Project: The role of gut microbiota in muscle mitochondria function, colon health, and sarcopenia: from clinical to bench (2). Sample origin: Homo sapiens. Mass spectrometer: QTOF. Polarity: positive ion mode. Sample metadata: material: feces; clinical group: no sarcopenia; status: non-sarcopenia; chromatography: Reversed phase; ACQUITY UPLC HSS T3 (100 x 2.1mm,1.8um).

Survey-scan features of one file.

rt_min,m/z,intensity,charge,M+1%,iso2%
4.45,771.4,3.9e2,-,-,-
4.45,1036.6,3.9e2,-,-,-
4.46,663.4,7.1e2,-,-,-
4.46,668.9,5.9e2,-,-,-
4.46,770.9,5.4e2,-,-,-
4.46,362.1,4.1e2,-,-,-
4.46,669.4,4.0e2,-,-,-
4.46,773.4,3.1e2,-,-,-
4.46,1034.1,3.1e2,-,-,-
4.46,319.2,3.0e2,-,-,-
4.46,1036.1,2.9e2,-,-,-
4.47,355.2,4.8e2,-,-,-
4.47,309.2,3.3e2,-,-,-
4.48,785.0,1.7e3,1,35,-
4.48,220.1,1.5e3,-,-,-
4.48,785.5,1.4e3,-,-,-
4.48,275.1,1.0e3,-,-,-
4.48,176.1,9.0e2,-,-,-
4.48,363.2,4.2e2,-,-,-
4.48,710.1,3.9e2,-,-,-
4.48,472.3,3.7e2,-,-,-
4.48,711.4,3.6e2,-,-,-
4.48,792.9,3.3e2,-,-,-
4.49,783.0,1.7e3,-,-,-
4.49,236.1,1.6e3,-,-,-
4.49,472.2,5.5e2,-,-,-
4.49,685.4,5.5e2,-,-,-
4.49,787.9,4.3e2,-,-,-
4.50,683.4,1.7e3,-,-,-
4.50,414.3,5.8e2,-,-,-
4.50,690.9,5.2e2,-,-,-
4.50,685.9,5.1e2,-,-,-
4.50,406.3,4.6e2,-,-,-
4.51,306.3,5.9e2,-,-,-
4.51,726.1,4.0e2,-,-,-
4.51,130.2,3.5e2,-,-,-
4.51,724.8,3.3e2,-,-,-
4.52,804.5,1.5e3,1,37,-
4.52,805.0,1.1e3,-,-,-
4.52,807.0,1.0e3,1,43,-
4.52,848.5,5.4e2,-,-,-
4.52,361.2,1.8e3,-,-,-
4.52,182.1,1.7e3,-,-,-
4.52,164.1,1.0e3,-,-,-
4.52,807.5,8.4e2,-,-,-
4.52,314.2,5.9e2,-,-,-
4.52,309.2,4.5e2,-,-,-
4.52,739.5,4.2e2,-,-,-
4.52,87.0,4.0e2,-,-,-
4.52,740.8,3.5e2,-,-,-
4.52,544.0,3.2e2,-,-,-
4.53,705.4,1.3e3,-,-,-
4.54,707.4,5.5e2,-,-,-
4.54,741.1,4.9e2,-,-,-
4.54,712.9,4.8e2,-,-,-
4.54,105.0,3.9e2,-,-,-
4.54,713.4,3.4e2,-,-,-
4.54,265.1,2.9e2,-,-,-
4.55,367.2,1.7e3,1,26,-
4.55,826.5,9.2e2,-,-,-
4.55,829.0,6.9e2,-,-,-
4.55,829.5,5.9e2,-,-,-
4.55,827.0,5.8e2,-,-,-
4.55,285.1,2.9e2,-,-,-
4.56,494.2,9.5e2,-,-,-
4.56,418.2,7.2e2,-,-,-
4.56,263.0,2.4e2,-,-,-
4.57,727.4,1.2e3,-,-,-
4.57,729.4,5.4e2,-,-,-
4.57,293.1,5.3e2,-,-,-
4.57,251.1,5.0e2,-,-,-
4.57,113.1,3.6e2,-,-,-
4.57,558.7,2.7e2,-,-,-
4.57,725.0,1.8e3,-,-,-
4.57,295.2,8.7e2,-,-,-
4.57,849.0,4.8e2,-,-,-
4.57,378.3,4.5e2,-,-,-
4.57,408.2,3.9e2,-,-,-
4.57,307.1,2.9e2,-,-,-
4.58,317.1,1.5e3,1,17,-
4.58,851.0,4.5e2,-,-,-
4.58,281.1,3.3e2,-,-,-
4.58,267.1,3.2e2,-,-,-
4.58,395.2,2.9e2,-,-,-
4.59,292.2,1.1e3,-,-,-
4.59,253.1,6.5e2,-,-,-
4.59,81.1,4.5e2,-,-,-
4.59,227.1,3.9e2,-,-,-
4.59,239.2,3.4e2,-,-,-
4.59,339.2,3.4e2,-,-,-
4.59,351.2,3.4e2,-,-,-
4.59,325.2,3.0e2,-,-,-
4.59,241.1,2.8e2,-,-,-
4.60,746.5,1.6e3,1,30,-
4.60,747.0,1.1e3,-,-,-
4.60,477.1,5.7e2,-,-,-
4.60,233.0,3.5e2,-,-,-
4.60,197.1,2.6e2,-,-,-
4.61,319.2,1.8e3,1,25,18
4.61,748.9,1.7e3,1,26,-
